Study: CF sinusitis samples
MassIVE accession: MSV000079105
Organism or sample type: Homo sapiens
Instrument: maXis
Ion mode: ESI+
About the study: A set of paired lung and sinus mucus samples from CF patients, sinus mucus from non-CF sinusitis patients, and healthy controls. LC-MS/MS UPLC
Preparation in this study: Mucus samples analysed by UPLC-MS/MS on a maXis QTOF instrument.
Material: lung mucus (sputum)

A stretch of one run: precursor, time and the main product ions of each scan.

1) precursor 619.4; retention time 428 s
1) 619.4 (100)
2) 361.3 (7)
3) 518.8 (7)
4) 129.0 (7)
5) 456.8 (7)
6) 468.8 (7)
7) 502.3 (7)
8) 478.0 (6)
9) 483.2 (6)
10) 263.2 (6)
11) 585.6 (6)
12) 289.2 (5)
13) 347.1 (5)
14) 407.2 (5)
15) 554.8 (5)
16) 478.8 (5)
17) 492.8 (5)
18) 510.8 (5)
19) 474.8 (5)
20) 305.2 (4)
21) 540.0 (4)
22) 581.4 (4)

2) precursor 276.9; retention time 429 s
1) 260.9 (100)
2) 213.9 (91)
3) 191.1 (70)
4) 214.0 (66)
5) 220.1 (60)
6) 199.0 (57)
7) 162.9 (55)
8) 117.0 (54)
9) 218.9 (54)
10) 212.9 (54)
11) 223.9 (54)
12) 185.4 (52)
13) 219.9 (52)
14) 111.5 (51)
15) 164.9 (51)
16) 235.0 (49)
17) 253.0 (49)
18) 102.0 (48)
19) 241.4 (47)
20) 247.1 (46)
21) 234.9 (46)
22) 184.1 (44)

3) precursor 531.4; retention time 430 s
1) 531.4 (100)
2) 473.2 (7)
3) 156.1 (7)
4) 397.3 (7)
5) 349.2 (7)
6) 276.9 (6)
7) 436.8 (6)
8) 248.2 (6)
9) 291.0 (6)
10) 301.4 (6)
11) 458.8 (6)
12) 473.3 (6)
13) 210.1 (5)
14) 343.6 (5)
15) 165.1 (5)
16) 256.9 (5)
17) 304.1 (5)
18) 356.8 (5)
19) 396.8 (5)
20) 227.1 (5)
21) 242.9 (4)
22) 134.9 (4)

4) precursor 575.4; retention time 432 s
1) 575.4 (100)
2) 376.9 (21)
3) 326.9 (19)
4) 239.0 (19)
5) 363.2 (18)
6) 390.9 (17)
7) 255.1 (16)
8) 536.8 (16)
9) 485.3 (15)
10) 505.8 (14)
11) 446.8 (13)
12) 392.9 (13)
13) 450.9 (13)
14) 468.8 (13)
15) 572.3 (13)
16) 436.9 (12)
17) 445.0 (12)
18) 410.8 (10)
19) 450.3 (9)
20) 529.3 (8)
21) 453.3 (5)
22) 573.3 (4)

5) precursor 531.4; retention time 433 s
1) 531.4 (100)
2) 224.9 (13)
3) 107.0 (12)
4) 351.1 (10)
5) 350.8 (10)
6) 452.8 (9)
7) 510.2 (9)
8) 356.8 (8)
9) 470.8 (8)
10) 527.3 (8)
11) 240.1 (8)
12) 429.3 (8)
13) 251.2 (8)
14) 280.1 (8)
15) 404.9 (8)
16) 153.0 (7)
17) 175.1 (7)
18) 382.8 (7)
19) 531.3 (7)
20) 197.1 (7)
21) 506.8 (7)
22) 469.8 (6)

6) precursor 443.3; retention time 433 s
1) 443.3 (100)
2) 213.1 (6)
3) 362.2 (6)
4) 337.2 (6)
5) 359.3 (6)
6) 443.4 (6)
7) 119.0 (6)
8) 240.2 (5)
9) 299.2 (5)
10) 247.0 (5)
11) 376.9 (5)
12) 343.3 (5)
13) 443.1 (5)
14) 131.0 (5)
15) 339.2 (5)
16) 372.8 (5)
17) 343.2 (5)
18) 225.0 (5)
19) 349.2 (5)
20) 353.5 (5)
21) 432.9 (5)
22) 125.0 (5)

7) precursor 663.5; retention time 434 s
1) 663.5 (100)
2) 663.2 (33)
3) 144.1 (32)
4) 421.2 (24)
5) 509.8 (24)
6) 184.1 (22)
7) 586.8 (22)
8) 458.9 (21)
9) 554.7 (21)
10) 599.2 (21)
11) 483.8 (20)
12) 596.8 (20)
13) 306.9 (20)
14) 626.8 (20)
15) 546.8 (18)
16) 616.8 (18)
17) 624.7 (16)
18) 349.2 (16)
19) 495.8 (16)
20) 519.8 (15)
21) 462.9 (14)
22) 466.8 (13)

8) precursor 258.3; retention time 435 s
1) 200.9 (100)
2) 218.9 (96)
3) 236.9 (93)
4) 234.9 (74)
5) 212.9 (68)
6) 193.9 (66)
7) 235.9 (61)
8) 159.1 (59)
9) 255.0 (59)
10) 158.9 (58)
11) 237.9 (58)
12) 258.1 (58)
13) 198.9 (56)
14) 250.9 (56)
15) 206.4 (54)
16) 182.9 (51)
17) 187.1 (50)
18) 203.2 (49)
19) 189.0 (47)
20) 237.1 (46)
21) 194.9 (44)
22) 197.9 (42)

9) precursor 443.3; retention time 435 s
1) 443.3 (100)
2) 396.8 (7)
3) 300.9 (7)
4) 339.9 (7)
5) 321.2 (7)
6) 242.0 (7)
7) 331.2 (6)
8) 209.1 (6)
9) 181.0 (6)
10) 345.9 (6)
11) 295.2 (6)
12) 301.7 (6)
13) 338.9 (6)
14) 396.9 (6)
15) 337.2 (6)
16) 312.9 (6)
17) 443.4 (6)
18) 326.9 (6)
19) 341.2 (5)
20) 237.1 (5)
21) 263.1 (5)
22) 166.1 (5)

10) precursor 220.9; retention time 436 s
1) 177.0 (100)
2) 141.0 (39)
3) 134.9 (39)
4) 153.0 (39)
5) 166.1 (38)
6) 131.0 (38)
7) 199.0 (38)
8) 171.0 (37)
9) 116.9 (36)
10) 195.0 (35)
11) 121.0 (34)
12) 106.1 (33)
13) 159.0 (33)
14) 95.1 (32)
15) 201.1 (30)
16) 186.9 (30)
17) 204.9 (30)
18) 109.0 (26)
19) 180.9 (20)
20) 120.0 (18)
21) 141.2 (8)
22) 53.3 (4)

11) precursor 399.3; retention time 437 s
1) 399.3 (100)
2) 137.1 (11)
3) 337.4 (11)
4) 301.2 (10)
5) 162.9 (9)
6) 141.1 (9)
7) 238.9 (9)
8) 302.9 (9)
9) 100.0 (9)
10) 330.4 (9)
11) 283.3 (8)
12) 200.9 (8)
13) 343.2 (8)
14) 334.9 (7)
15) 240.9 (7)
16) 312.9 (7)
17) 224.9 (7)
18) 240.0 (7)
19) 281.2 (7)
20) 317.2 (7)
21) 330.2 (7)
22) 304.9 (7)

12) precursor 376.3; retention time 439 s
1) 294.9 (100)
2) 276.9 (63)
3) 270.4 (62)
4) 330.9 (54)
5) 263.9 (52)
6) 312.9 (47)
7) 291.9 (46)
8) 308.9 (46)
9) 269.9 (45)
10) 157.5 (44)
11) 308.9 (43)
12) 258.9 (41)
13) 278.9 (40)
14) 317.2 (39)
15) 107.1 (39)
16) 259.9 (39)
17) 280.9 (37)
18) 342.8 (35)
19) 212.9 (34)
20) 340.9 (34)
21) 264.3 (34)
22) 260.9 (33)

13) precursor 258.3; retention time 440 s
1) 236.9 (100)
2) 200.9 (91)
3) 154.9 (86)
4) 216.9 (82)
5) 201.4 (77)
6) 234.9 (77)
7) 121.0 (58)
8) 222.4 (57)
9) 230.9 (57)
10) 253.9 (56)
11) 255.0 (54)
12) 212.9 (53)
13) 241.5 (51)
14) 248.9 (50)
15) 101.9 (48)
16) 201.9 (48)
17) 144.9 (47)
18) 198.9 (47)
19) 218.9 (47)
20) 194.9 (46)
21) 135.1 (45)
22) 200.0 (45)

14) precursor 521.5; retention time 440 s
1) 455.2 (100)
2) 434.9 (85)
3) 498.5 (85)
4) 362.8 (81)
5) 428.9 (78)
6) 460.0 (76)
7) 363.3 (74)
8) 424.9 (74)
9) 480.5 (72)
10) 519.4 (72)
11) 499.0 (70)
12) 161.1 (69)
13) 442.5 (69)
14) 292.9 (66)
15) 406.9 (66)
16) 481.0 (66)
17) 396.0 (62)
18) 451.8 (62)
19) 453.8 (62)
20) 272.9 (61)
21) 395.5 (59)
22) 378.0 (58)

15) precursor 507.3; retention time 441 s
1) 507.3 (100)
2) 359.2 (10)
3) 351.1 (8)
4) 420.8 (8)
5) 426.8 (8)
6) 343.6 (8)
7) 304.9 (7)
8) 388.9 (7)
9) 453.2 (7)
10) 487.2 (7)
11) 429.3 (7)
12) 217.0 (7)
13) 320.9 (7)
14) 402.9 (7)
15) 137.1 (6)
16) 379.2 (6)
17) 368.9 (6)
18) 388.8 (6)
19) 382.3 (6)
20) 462.8 (6)
21) 269.9 (6)
22) 282.3 (6)

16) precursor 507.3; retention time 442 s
1) 507.3 (100)
2) 352.9 (22)
3) 342.9 (13)
4) 396.8 (13)
5) 350.9 (12)
6) 400.9 (12)
7) 462.0 (12)
8) 384.9 (11)
9) 104.1 (11)
10) 187.9 (11)
11) 302.9 (10)
12) 413.1 (10)
13) 399.4 (10)
14) 173.1 (9)
15) 190.5 (9)
16) 309.2 (9)
17) 507.3 (9)
18) 265.1 (9)
19) 175.0 (9)
20) 343.9 (9)
21) 370.9 (9)
22) 386.8 (9)

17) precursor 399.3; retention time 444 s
1) 399.3 (100)
2) 322.9 (22)
3) 145.0 (22)
4) 318.9 (22)
5) 215.5 (19)
6) 264.9 (19)
7) 301.9 (19)
8) 298.4 (19)
9) 330.4 (18)
10) 241.7 (18)
11) 120.5 (17)
12) 295.2 (17)
13) 337.2 (17)
14) 304.9 (16)
15) 337.9 (16)
16) 217.1 (16)
17) 327.4 (16)
18) 381.3 (16)
19) 377.8 (15)
20) 289.2 (15)
21) 217.0 (15)
22) 350.4 (15)

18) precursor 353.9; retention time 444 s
1) 352.4 (100)
2) 224.9 (91)
3) 335.9 (90)
4) 259.2 (82)
5) 338.9 (80)
6) 144.0 (77)
7) 261.9 (77)
8) 265.9 (77)
9) 312.9 (77)
10) 262.9 (75)
11) 319.9 (75)
12) 157.0 (72)
13) 272.9 (72)
14) 330.9 (72)
15) 333.9 (71)
16) 179.1 (70)
17) 209.6 (70)
18) 342.0 (70)
19) 240.9 (68)
20) 319.1 (68)
21) 224.9 (66)
22) 230.9 (66)

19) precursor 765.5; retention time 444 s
1) 765.5 (100)
2) 684.7 (61)
3) 507.3 (28)
4) 159.0 (26)
5) 622.8 (24)
6) 288.9 (24)
7) 762.6 (23)
8) 554.8 (22)
9) 696.7 (22)
10) 673.7 (21)
11) 185.1 (21)
12) 647.5 (20)
13) 731.6 (20)
14) 588.8 (20)
15) 707.5 (19)
16) 184.1 (18)
17) 617.7 (18)
18) 666.7 (18)
19) 472.9 (16)
20) 605.7 (16)
21) 624.5 (16)
22) 626.7 (16)

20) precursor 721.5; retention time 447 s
1) 721.5 (100)
2) 184.1 (67)
3) 574.8 (25)
4) 346.9 (24)
5) 565.8 (23)
6) 438.9 (22)
7) 437.2 (21)
8) 528.8 (21)
9) 498.8 (20)
10) 556.9 (19)
11) 582.8 (19)
12) 185.1 (18)
13) 389.2 (18)
14) 450.8 (18)
15) 508.3 (17)
16) 536.8 (17)
17) 660.8 (17)
18) 618.7 (17)
19) 534.8 (16)
20) 575.7 (16)
21) 721.8 (16)
22) 498.7 (16)

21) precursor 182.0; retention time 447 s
1) 141.0 (100)
2) 177.0 (73)
3) 134.9 (57)
4) 134.0 (56)
5) 116.9 (51)
6) 121.0 (49)
7) 171.0 (49)
8) 156.9 (44)
9) 122.9 (44)
10) 102.0 (42)
11) 157.0 (38)
12) 159.0 (34)
13) 152.9 (33)

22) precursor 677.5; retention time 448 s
1) 677.5 (100)
2) 225.1 (32)
3) 213.1 (29)
4) 184.1 (27)
5) 504.9 (26)
6) 616.8 (24)
7) 627.7 (24)
8) 521.8 (23)
9) 498.2 (22)
10) 338.9 (22)
11) 450.8 (21)
12) 546.3 (21)
13) 567.8 (21)
14) 392.9 (20)
15) 573.8 (20)
16) 605.1 (20)
17) 589.6 (20)
18) 592.8 (20)
19) 535.8 (19)
20) 365.1 (19)
21) 569.0 (18)
22) 677.3 (18)

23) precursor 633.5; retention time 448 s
1) 633.5 (100)
2) 370.2 (17)
3) 435.9 (15)
4) 494.8 (14)
5) 300.9 (14)
6) 446.8 (14)
7) 508.9 (14)
8) 179.1 (14)
9) 456.8 (14)
10) 389.2 (14)
11) 545.9 (14)
12) 519.8 (13)
13) 432.3 (13)
14) 369.3 (13)
15) 457.3 (13)
16) 339.2 (12)
17) 572.8 (12)
18) 388.9 (12)
19) 633.5 (12)
20) 184.1 (11)
21) 414.9 (11)
22) 546.2 (11)

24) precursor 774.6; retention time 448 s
1) 184.1 (100)
2) 185.1 (25)
3) 774.6 (17)
4) 774.7 (16)
5) 104.1 (13)
6) 677.7 (13)
7) 633.8 (13)
8) 557.3 (12)
9) 107.1 (12)
10) 771.6 (11)
11) 772.6 (10)
12) 478.8 (10)
13) 659.0 (10)
14) 723.5 (10)
15) 195.0 (10)
16) 771.6 (10)
17) 666.7 (10)
18) 434.1 (9)
19) 646.1 (9)
20) 734.5 (9)
21) 770.6 (9)
22) 339.3 (9)

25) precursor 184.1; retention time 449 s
1) 151.0 (100)
2) 98.0 (96)
3) 173.0 (76)
4) 101.9 (73)
5) 177.0 (68)
6) 164.0 (60)
7) 109.0 (56)
8) 143.0 (53)
9) 132.0 (52)
10) 98.0 (49)
11) 140.0 (48)
12) 129.5 (48)
13) 141.0 (48)
14) 179.0 (47)
15) 117.0 (43)
16) 171.0 (43)
17) 144.0 (43)
18) 162.0 (43)
19) 140.0 (41)
20) 99.0 (40)
21) 175.0 (39)
22) 153.0 (38)

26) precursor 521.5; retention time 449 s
1) 398.9 (100)
2) 358.8 (95)
3) 271.1 (92)
4) 196.0 (89)
5) 252.9 (88)
6) 504.4 (88)
7) 519.3 (84)
8) 521.3 (80)
9) 429.0 (79)
10) 318.9 (77)
11) 352.3 (76)
12) 418.9 (76)
13) 476.1 (76)
14) 108.0 (73)
15) 279.1 (71)
16) 327.9 (71)
17) 346.3 (71)
18) 363.2 (69)
19) 320.6 (68)
20) 349.2 (68)
21) 492.8 (68)
22) 340.2 (67)

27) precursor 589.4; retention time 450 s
1) 589.4 (100)
2) 449.8 (16)
3) 179.0 (15)
4) 389.8 (14)
5) 487.3 (13)
6) 589.3 (13)
7) 336.9 (13)
8) 482.8 (13)
9) 420.8 (12)
10) 456.9 (12)
11) 587.4 (12)
12) 292.9 (11)
13) 301.1 (11)
14) 153.0 (11)
15) 385.2 (11)
16) 433.2 (10)
17) 400.1 (10)
18) 258.3 (10)
19) 528.8 (10)
20) 375.2 (10)
21) 424.8 (10)
22) 390.8 (9)

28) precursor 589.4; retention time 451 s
1) 589.4 (100)
2) 467.8 (11)
3) 587.4 (11)
4) 279.2 (9)
5) 510.8 (8)
6) 133.1 (8)
7) 186.1 (8)
8) 323.1 (8)
9) 444.8 (8)
10) 422.8 (8)
11) 393.2 (8)
12) 392.8 (7)
13) 401.2 (7)
14) 442.8 (7)
15) 214.9 (7)
16) 396.9 (7)
17) 499.4 (7)
18) 438.8 (6)
19) 500.4 (6)
20) 183.1 (6)
21) 524.8 (6)
22) 426.8 (6)

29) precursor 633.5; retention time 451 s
1) 633.5 (100)
2) 199.0 (26)
3) 227.0 (24)
4) 294.9 (21)
5) 129.0 (21)
6) 197.1 (21)
7) 482.3 (21)
8) 181.0 (20)
9) 542.8 (19)
10) 368.9 (18)
11) 430.9 (18)
12) 473.8 (18)
13) 502.8 (18)
14) 517.8 (17)
15) 633.3 (17)
16) 540.8 (16)
17) 593.8 (16)
18) 627.4 (16)
19) 254.1 (15)
20) 335.2 (15)
21) 487.8 (15)
22) 633.5 (15)

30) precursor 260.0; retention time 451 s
1) 237.0 (100)
2) 218.9 (48)
3) 174.9 (45)
4) 204.9 (39)
5) 135.0 (36)
6) 201.9 (33)
7) 234.9 (32)
8) 221.0 (31)
9) 198.9 (30)
10) 162.0 (28)
11) 132.0 (28)
12) 216.9 (28)
13) 226.9 (28)
14) 255.0 (27)
15) 253.0 (27)
16) 163.0 (26)
17) 195.9 (26)
18) 241.9 (25)
19) 200.0 (25)
20) 180.6 (24)
21) 217.9 (23)
22) 189.0 (23)

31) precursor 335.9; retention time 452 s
1) 288.9 (100)
2) 276.9 (97)
3) 269.9 (60)
4) 258.9 (55)
5) 213.9 (54)
6) 239.9 (54)
7) 312.9 (54)
8) 252.9 (53)
9) 296.9 (53)
10) 277.1 (51)
11) 242.9 (48)
12) 296.0 (47)
13) 146.9 (45)
14) 198.0 (45)
15) 310.9 (44)
16) 314.9 (43)
17) 258.4 (42)
18) 225.1 (41)
19) 294.9 (41)
20) 224.9 (38)
21) 245.2 (36)
22) 235.9 (35)

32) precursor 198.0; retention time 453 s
1) 175.0 (100)
2) 159.0 (62)
3) 177.0 (58)
4) 122.9 (57)
5) 141.0 (55)
6) 139.0 (50)
7) 120.9 (42)
8) 123.1 (38)
9) 153.4 (37)
10) 158.0 (37)
11) 169.0 (34)
12) 176.0 (34)
13) 139.9 (30)
14) 176.9 (30)
15) 153.0 (29)
16) 162.0 (28)
17) 189.0 (27)
18) 151.0 (25)
19) 157.0 (25)
20) 134.9 (24)
21) 194.9 (21)
22) 158.4 (16)

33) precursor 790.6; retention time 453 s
1) 606.6 (100)
2) 184.1 (85)
3) 605.5 (64)
4) 788.6 (37)
5) 125.1 (31)
6) 264.9 (28)
7) 279.3 (26)
8) 563.8 (25)
9) 678.7 (25)
10) 186.5 (24)
11) 663.7 (24)
12) 737.7 (24)
13) 610.5 (24)
14) 185.1 (23)
15) 587.5 (22)
16) 599.8 (22)
17) 721.5 (22)
18) 607.6 (22)
19) 531.3 (21)
20) 645.7 (21)
21) 389.9 (19)
22) 461.2 (19)

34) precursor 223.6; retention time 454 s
1) 131.0 (100)
2) 141.0 (59)
3) 149.0 (59)
4) 159.0 (43)
5) 189.1 (42)
6) 113.0 (40)
7) 165.4 (39)
8) 116.9 (34)
9) 171.0 (34)
10) 177.0 (34)
11) 181.0 (34)
12) 143.0 (33)
13) 146.9 (33)
14) 201.0 (31)
15) 120.0 (31)
16) 136.9 (31)
17) 145.0 (31)
18) 157.9 (31)
19) 198.9 (30)
20) 160.9 (29)
21) 168.9 (29)
22) 127.0 (28)

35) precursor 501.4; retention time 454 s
1) 501.4 (100)
2) 416.3 (9)
3) 136.9 (8)
4) 421.2 (8)
5) 279.9 (8)
6) 331.0 (8)
7) 432.3 (8)
8) 458.9 (7)
9) 167.1 (7)
10) 293.2 (7)
11) 368.8 (7)
12) 320.8 (7)
13) 314.9 (7)
14) 358.8 (7)
15) 321.6 (6)
16) 378.8 (6)
17) 384.9 (6)
18) 433.2 (6)
19) 427.8 (5)
20) 382.8 (5)
21) 454.8 (5)
22) 227.0 (5)

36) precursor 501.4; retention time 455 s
1) 501.4 (100)
2) 194.1 (7)
3) 159.0 (6)
4) 405.8 (6)
5) 281.7 (5)
6) 366.4 (5)
7) 323.9 (5)
8) 497.1 (5)
9) 432.8 (5)
10) 370.9 (4)
11) 362.9 (4)
12) 312.4 (4)
13) 328.9 (4)
14) 389.9 (4)
15) 309.6 (4)
16) 459.4 (4)
17) 463.3 (4)
18) 378.8 (4)
19) 416.9 (4)
20) 476.3 (4)
21) 270.1 (4)
22) 433.8 (4)

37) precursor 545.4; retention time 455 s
1) 545.4 (100)
2) 475.8 (32)
3) 458.8 (25)
4) 184.1 (24)
5) 388.8 (24)
6) 297.1 (23)
7) 340.1 (23)
8) 330.0 (22)
9) 227.0 (22)
10) 369.2 (18)
11) 427.3 (18)
12) 410.9 (17)
13) 394.8 (17)
14) 280.3 (16)
15) 466.9 (16)
16) 502.2 (16)
17) 440.8 (16)
18) 543.5 (16)
19) 442.5 (15)
20) 478.0 (15)
21) 360.9 (15)
22) 435.9 (14)

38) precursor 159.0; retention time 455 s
1) 143.0 (100)
2) 146.1 (53)
3) 159.0 (46)
4) 120.1 (45)
5) 116.9 (43)
6) 102.0 (42)
7) 145.1 (42)
8) 131.1 (39)
9) 155.0 (39)
10) 106.1 (35)
11) 128.0 (34)
12) 121.0 (26)
13) 154.5 (24)
14) 116.0 (18)
15) 140.1 (5)

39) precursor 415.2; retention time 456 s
1) 331.2 (100)
2) 313.2 (77)
3) 181.0 (59)
4) 147.0 (52)
5) 104.1 (49)
6) 163.0 (48)
7) 413.2 (47)
8) 300.9 (45)
9) 341.2 (45)
10) 374.2 (44)
11) 349.3 (43)
12) 314.2 (42)
13) 343.2 (42)
14) 397.3 (42)
15) 332.9 (41)
16) 333.3 (41)
17) 321.2 (40)
18) 413.3 (40)
19) 232.1 (39)
20) 158.9 (39)
21) 300.9 (39)
22) 184.1 (38)

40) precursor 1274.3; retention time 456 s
1) 353.3 (100)
2) 1145.9 (48)
3) 944.0 (45)
4) 1184.8 (43)
5) 943.3 (40)
6) 1189.7 (35)
7) 1126.5 (34)
8) 938.6 (33)
9) 945.0 (31)
10) 946.0 (31)
11) 1082.1 (30)
12) 1160.2 (28)
13) 354.3 (27)
14) 770.6 (23)
15) 706.4 (18)
16) 932.9 (18)
17) 355.6 (14)
18) 1134.6 (14)
19) 324.7 (5)
20) 606.0 (5)
21) 1212.8 (5)

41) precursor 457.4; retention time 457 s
1) 457.4 (100)
2) 331.2 (11)
3) 252.6 (8)
4) 339.3 (7)
5) 324.9 (7)
6) 298.9 (7)
7) 242.0 (6)
8) 205.1 (6)
9) 198.9 (6)
10) 387.9 (6)
11) 338.2 (6)
12) 455.1 (6)
13) 304.9 (5)
14) 313.2 (5)
15) 224.9 (5)
16) 295.2 (5)
17) 422.1 (5)
18) 457.6 (5)
19) 109.1 (5)
20) 136.9 (5)
21) 265.3 (5)
22) 278.9 (5)

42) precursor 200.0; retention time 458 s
1) 157.0 (100)
2) 123.0 (73)
3) 175.0 (72)
4) 141.0 (55)
5) 159.0 (50)
6) 147.7 (44)
7) 143.1 (43)
8) 176.0 (36)
9) 177.0 (35)
10) 151.0 (34)
11) 195.0 (34)
12) 139.0 (33)
13) 102.1 (33)
14) 122.0 (33)
15) 142.0 (31)
16) 184.1 (30)
17) 114.1 (29)
18) 184.1 (29)
19) 168.9 (28)
20) 102.0 (27)
21) 160.0 (26)
22) 171.5 (25)

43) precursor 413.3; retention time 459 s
1) 331.2 (100)
2) 313.2 (71)
3) 413.3 (66)
4) 295.2 (45)
5) 314.2 (16)
6) 332.2 (14)
7) 259.6 (8)
8) 296.2 (8)
9) 240.1 (7)
10) 155.0 (7)
11) 113.0 (7)
12) 363.3 (7)
13) 159.5 (7)
14) 310.9 (6)
15) 368.9 (6)
16) 131.0 (6)
17) 174.1 (6)
18) 237.6 (6)
19) 367.3 (6)
20) 339.2 (6)
21) 369.2 (6)
22) 312.3 (5)

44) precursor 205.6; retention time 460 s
1) 131.0 (100)
2) 99.0 (30)
3) 113.0 (29)
4) 149.0 (21)
5) 167.0 (20)
6) 185.0 (13)
7) 174.0 (12)
8) 203.0 (12)
9) 114.0 (12)
10) 148.1 (11)
11) 117.0 (11)
12) 139.0 (11)
13) 150.0 (11)
14) 95.1 (11)
15) 96.6 (10)
16) 134.4 (10)
17) 154.0 (10)
18) 146.0 (10)
19) 168.0 (10)
20) 174.1 (9)
21) 101.0 (9)
22) 133.0 (9)

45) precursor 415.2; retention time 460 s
1) 331.2 (100)
2) 313.2 (78)
3) 295.2 (45)
4) 413.3 (31)
5) 314.2 (18)
6) 332.2 (14)
7) 296.2 (12)
8) 131.0 (11)
9) 349.2 (6)
10) 302.9 (6)
11) 137.0 (6)
12) 201.1 (5)
13) 258.9 (5)
14) 413.2 (5)
15) 354.2 (5)
16) 243.1 (5)
17) 356.9 (5)
18) 177.0 (4)
19) 237.1 (4)
20) 341.9 (4)
21) 311.6 (4)
22) 336.3 (4)

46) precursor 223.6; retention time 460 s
1) 131.0 (100)
2) 113.0 (22)
3) 149.0 (19)
4) 99.0 (16)
5) 167.0 (12)
6) 134.9 (9)
7) 95.1 (8)
8) 109.1 (7)
9) 125.1 (7)
10) 119.0 (6)
11) 97.1 (6)
12) 156.4 (6)
13) 169.0 (5)
14) 171.0 (5)
15) 97.1 (5)
16) 137.1 (5)
17) 138.0 (5)
18) 141.0 (5)
19) 199.0 (5)
20) 151.0 (5)
21) 154.0 (5)
22) 180.9 (5)

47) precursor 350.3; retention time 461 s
1) 313.2 (100)
2) 223.0 (78)
3) 112.0 (71)
4) 331.2 (59)
5) 131.0 (48)
6) 231.1 (47)
7) 295.2 (44)
8) 313.3 (39)
9) 350.3 (32)
10) 332.2 (25)
11) 149.0 (23)
12) 331.4 (19)
13) 314.2 (19)
14) 322.3 (18)
15) 248.9 (17)
16) 239.2 (16)
17) 97.1 (16)
18) 302.9 (16)
19) 103.0 (16)
20) 193.0 (16)
21) 257.2 (16)
22) 296.2 (16)

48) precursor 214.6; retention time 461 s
1) 131.0 (100)
2) 107.0 (53)
3) 194.1 (51)
4) 118.9 (47)
5) 146.1 (44)
6) 186.1 (44)
7) 158.9 (43)
8) 182.4 (43)
9) 138.0 (42)
10) 126.0 (39)
11) 113.0 (35)
12) 171.0 (35)
13) 161.0 (34)
14) 154.0 (33)
15) 188.1 (33)
16) 149.0 (30)
17) 167.0 (27)
18) 98.0 (26)
19) 157.0 (22)
20) 140.9 (20)
21) 200.9 (16)

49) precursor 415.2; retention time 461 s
1) 313.2 (100)
2) 295.2 (84)
3) 331.2 (84)
4) 413.3 (50)
5) 332.2 (42)
6) 296.2 (26)
7) 335.2 (23)
8) 155.0 (22)
9) 314.2 (21)
10) 131.0 (20)
11) 349.2 (18)
12) 113.0 (17)
13) 99.0 (14)
14) 327.9 (14)
15) 358.0 (13)
16) 299.2 (13)
17) 354.9 (13)
18) 334.2 (12)
19) 271.6 (12)
20) 261.1 (12)
21) 284.1 (12)
22) 320.2 (12)

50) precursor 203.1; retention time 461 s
1) 113.0 (100)
2) 131.0 (98)
3) 154.1 (51)
4) 162.1 (48)
5) 143.0 (47)
6) 148.1 (44)
7) 184.9 (44)
8) 113.0 (43)
9) 174.1 (41)
10) 158.1 (34)
11) 167.0 (33)
12) 98.0 (31)
13) 102.0 (31)
14) 145.1 (26)
15) 170.2 (23)
16) 180.0 (22)
17) 131.3 (20)
18) 99.0 (18)
19) 149.0 (14)
20) 161.0 (11)

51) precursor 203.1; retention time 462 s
1) 131.0 (100)
2) 149.0 (93)
3) 135.0 (73)
4) 179.0 (62)
5) 162.0 (60)
6) 146.1 (57)
7) 203.0 (56)
8) 122.0 (55)
9) 174.1 (55)
10) 141.0 (50)
11) 161.0 (50)
12) 102.0 (50)
13) 163.1 (48)
14) 133.0 (46)
15) 191.0 (46)
16) 101.0 (45)
17) 143.0 (43)
18) 175.2 (43)
19) 145.0 (40)
20) 158.0 (39)
21) 177.1 (37)
22) 197.0 (37)

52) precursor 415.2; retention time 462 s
1) 313.2 (100)
2) 331.2 (90)
3) 413.3 (33)
4) 295.2 (28)
5) 331.1 (27)
6) 311.9 (26)
7) 314.2 (26)
8) 224.9 (25)
9) 292.0 (25)
10) 321.2 (24)
11) 133.0 (23)
12) 286.9 (23)
13) 273.2 (22)
14) 155.0 (22)
15) 283.7 (22)
16) 261.8 (21)
17) 415.2 (21)
18) 321.9 (20)
19) 332.2 (20)
20) 415.3 (19)
21) 258.6 (19)
22) 95.1 (18)

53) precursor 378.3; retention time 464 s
1) 276.9 (100)
2) 312.9 (65)
3) 258.9 (59)
4) 243.9 (54)
5) 316.9 (50)
6) 294.9 (48)
7) 330.9 (48)
8) 352.9 (42)
9) 378.3 (42)
10) 277.9 (41)
11) 295.5 (41)
12) 358.9 (41)
13) 272.9 (41)
14) 277.1 (39)
15) 282.2 (39)
16) 292.9 (36)
17) 256.9 (34)
18) 291.9 (32)
19) 293.1 (28)
20) 308.9 (28)
21) 162.9 (28)
22) 108.0 (27)

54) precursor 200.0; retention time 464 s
1) 177.0 (100)
2) 122.9 (94)
3) 175.0 (70)
4) 141.0 (67)
5) 157.0 (39)
6) 176.0 (34)
7) 132.0 (32)
8) 114.1 (32)
9) 143.0 (32)
10) 161.0 (32)
11) 120.9 (29)
12) 139.9 (27)
13) 102.0 (26)
14) 160.0 (26)
15) 125.0 (25)
16) 166.0 (25)
17) 138.9 (24)
18) 168.9 (23)
19) 195.0 (23)
20) 159.0 (23)
21) 134.9 (22)
22) 116.9 (21)

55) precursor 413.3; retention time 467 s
1) 413.3 (100)
2) 339.2 (20)
3) 296.0 (16)
4) 372.9 (14)
5) 181.0 (14)
6) 222.1 (13)
7) 150.1 (13)
8) 268.9 (13)
9) 295.2 (13)
10) 336.9 (13)
11) 381.2 (13)
12) 335.2 (13)
13) 340.2 (13)
14) 341.2 (12)
15) 337.2 (12)
16) 359.0 (12)
17) 370.9 (12)
18) 331.9 (11)
19) 345.2 (11)
20) 347.2 (11)
21) 388.9 (11)
22) 148.5 (11)

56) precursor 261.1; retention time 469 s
1) 200.9 (100)
2) 236.9 (61)
3) 235.9 (31)
4) 218.9 (28)
5) 250.9 (28)
6) 220.9 (23)
7) 219.9 (23)
8) 165.2 (22)
9) 253.0 (21)
10) 216.9 (21)
11) 131.0 (20)
12) 201.9 (18)
13) 173.3 (9)
14) 220.6 (6)
15) 253.3 (3)

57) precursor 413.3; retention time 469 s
1) 413.3 (100)
2) 345.2 (73)
3) 370.9 (53)
4) 339.2 (41)
5) 321.3 (41)
6) 295.2 (40)
7) 354.2 (39)
8) 372.9 (38)
9) 283.7 (36)
10) 194.9 (35)
11) 290.9 (35)
12) 352.9 (35)
13) 231.9 (35)
14) 376.3 (35)
15) 162.9 (34)
16) 97.1 (33)
17) 363.2 (33)
18) 209.1 (32)
19) 211.0 (32)
20) 163.0 (31)
21) 246.9 (31)
22) 151.0 (30)

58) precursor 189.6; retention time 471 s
1) 149.1 (100)
2) 100.0 (52)
3) 179.0 (52)
4) 148.1 (50)
5) 111.0 (47)
6) 143.9 (46)
7) 172.5 (44)
8) 144.0 (36)
9) 178.9 (33)
10) 134.9 (23)
11) 149.2 (19)
12) 90.5 (5)

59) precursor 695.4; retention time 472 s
1) 695.4 (100)
2) 499.8 (41)
3) 581.2 (38)
4) 542.3 (35)
5) 141.2 (34)
6) 594.7 (33)
7) 662.7 (32)
8) 418.9 (32)
9) 268.9 (31)
10) 314.1 (31)
11) 424.8 (31)
12) 392.9 (30)
13) 628.5 (30)
14) 569.8 (29)
15) 446.8 (29)
16) 394.9 (28)
17) 524.8 (27)
18) 544.3 (27)
19) 378.3 (26)
20) 476.6 (26)
21) 478.9 (26)
22) 691.5 (26)

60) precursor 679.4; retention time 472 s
1) 679.4 (100)
2) 488.8 (28)
3) 418.9 (27)
4) 350.3 (23)
5) 184.1 (20)
6) 432.8 (19)
7) 544.8 (19)
8) 592.4 (19)
9) 336.9 (19)
10) 292.2 (19)
11) 200.9 (18)
12) 542.8 (18)
13) 572.8 (18)
14) 595.3 (17)
15) 649.4 (17)
16) 611.8 (16)
17) 672.6 (16)
18) 554.1 (15)
19) 602.7 (15)
20) 589.8 (15)
21) 489.2 (14)
22) 583.8 (14)
